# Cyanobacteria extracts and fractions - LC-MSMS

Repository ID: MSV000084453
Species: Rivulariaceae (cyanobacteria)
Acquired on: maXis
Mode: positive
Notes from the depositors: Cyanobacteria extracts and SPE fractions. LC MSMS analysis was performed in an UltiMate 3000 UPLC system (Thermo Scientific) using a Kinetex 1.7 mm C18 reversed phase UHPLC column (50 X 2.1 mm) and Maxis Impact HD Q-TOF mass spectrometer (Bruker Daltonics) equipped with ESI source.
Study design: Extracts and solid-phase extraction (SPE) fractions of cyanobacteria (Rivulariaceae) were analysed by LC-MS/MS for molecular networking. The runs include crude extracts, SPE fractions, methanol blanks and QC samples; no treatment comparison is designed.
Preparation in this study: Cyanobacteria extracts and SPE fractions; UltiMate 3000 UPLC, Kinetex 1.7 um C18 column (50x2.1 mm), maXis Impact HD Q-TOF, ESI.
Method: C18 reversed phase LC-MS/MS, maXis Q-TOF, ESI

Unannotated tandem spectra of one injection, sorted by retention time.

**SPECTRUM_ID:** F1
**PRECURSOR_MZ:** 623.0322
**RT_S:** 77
m/z, 相対強度
331.9427, 109
393.9633, 201
413.9702, 132
415.9659, 111
455.9824, 173
475.9897, 190
477.9852, 316
540.0037, 841
558.0146, 275
623.0314, 999

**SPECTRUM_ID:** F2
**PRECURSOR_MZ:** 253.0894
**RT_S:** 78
m/z, 相対強度
105.0391, 90
117.0398, 83
136.0141, 77
145.0386, 85
151.0498, 112
164.0106, 97
166.0632, 999
173.0368, 178
178.0632, 77
194.0614, 116

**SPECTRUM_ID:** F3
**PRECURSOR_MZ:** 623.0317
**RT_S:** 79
m/z, 相対強度
331.9422, 111
393.9635, 187
415.9659, 110
455.9821, 157
475.9889, 193
477.9854, 323
540.0040, 839
541.0073, 121
558.0150, 281
623.0317, 999

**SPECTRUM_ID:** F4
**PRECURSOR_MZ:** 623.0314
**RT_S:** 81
m/z, 相対強度
331.9433, 111
393.9629, 214
413.9703, 138
415.9651, 111
455.9830, 169
475.9899, 207
477.9855, 335
540.0035, 869
558.0144, 304
623.0319, 999

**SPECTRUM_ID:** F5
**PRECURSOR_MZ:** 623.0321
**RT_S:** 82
m/z, 相対強度
393.9631, 192
413.9703, 119
415.9673, 128
455.9826, 157
475.9896, 198
477.9851, 314
540.0044, 817
541.0072, 102
558.0144, 271
623.0318, 999

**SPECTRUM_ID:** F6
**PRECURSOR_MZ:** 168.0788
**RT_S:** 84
m/z, 相対強度
84.9261, 607
95.0205, 55
97.9594, 49
110.0286, 78
122.0331, 104
124.0452, 66
138.0284, 999
139.0305, 59
153.0523, 148
168.0781, 131

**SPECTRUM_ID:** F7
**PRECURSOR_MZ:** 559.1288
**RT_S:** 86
m/z, 相対強度
163.0524, 46
207.0829, 49
223.0446, 47
239.1076, 62
241.1573, 58
343.1165, 38
351.9358, 44
381.1296, 53
557.3115, 58
559.1287, 999

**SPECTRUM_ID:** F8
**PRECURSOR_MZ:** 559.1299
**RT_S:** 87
m/z, 相対強度
177.0675, 47
207.0791, 52
212.0728, 39
223.0503, 41
227.0199, 44
241.1614, 185
316.1531, 44
357.0594, 42
503.2419, 41
559.1277, 999

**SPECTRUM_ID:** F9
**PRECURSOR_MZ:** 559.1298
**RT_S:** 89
m/z, 相対強度
107.0197, 42
163.0499, 58
166.0593, 47
177.0676, 52
207.0822, 45
241.1605, 103
289.0618, 43
357.0984, 41
556.2264, 49
559.1296, 999

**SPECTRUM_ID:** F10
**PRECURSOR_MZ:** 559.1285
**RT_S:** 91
m/z, 相対強度
177.0654, 84
204.0467, 36
207.0759, 66
224.0481, 40
225.0417, 51
232.0444, 31
269.1214, 33
283.0411, 36
288.9107, 39
559.1270, 999

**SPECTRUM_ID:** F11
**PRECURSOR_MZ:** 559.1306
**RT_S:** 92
m/z, 相対強度
163.0474, 55
207.0820, 69
238.0572, 39
241.1672, 40
285.0598, 45
301.0438, 87
357.0523, 43
378.1582, 45
557.2656, 39
559.1298, 999

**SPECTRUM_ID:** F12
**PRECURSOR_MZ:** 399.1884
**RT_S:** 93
m/z, 相対強度
105.0380, 48
115.9303, 132
133.9424, 119
229.0685, 51
331.1974, 79
335.0954, 49
337.1483, 999
338.1556, 100
367.1599, 52
368.1516, 66
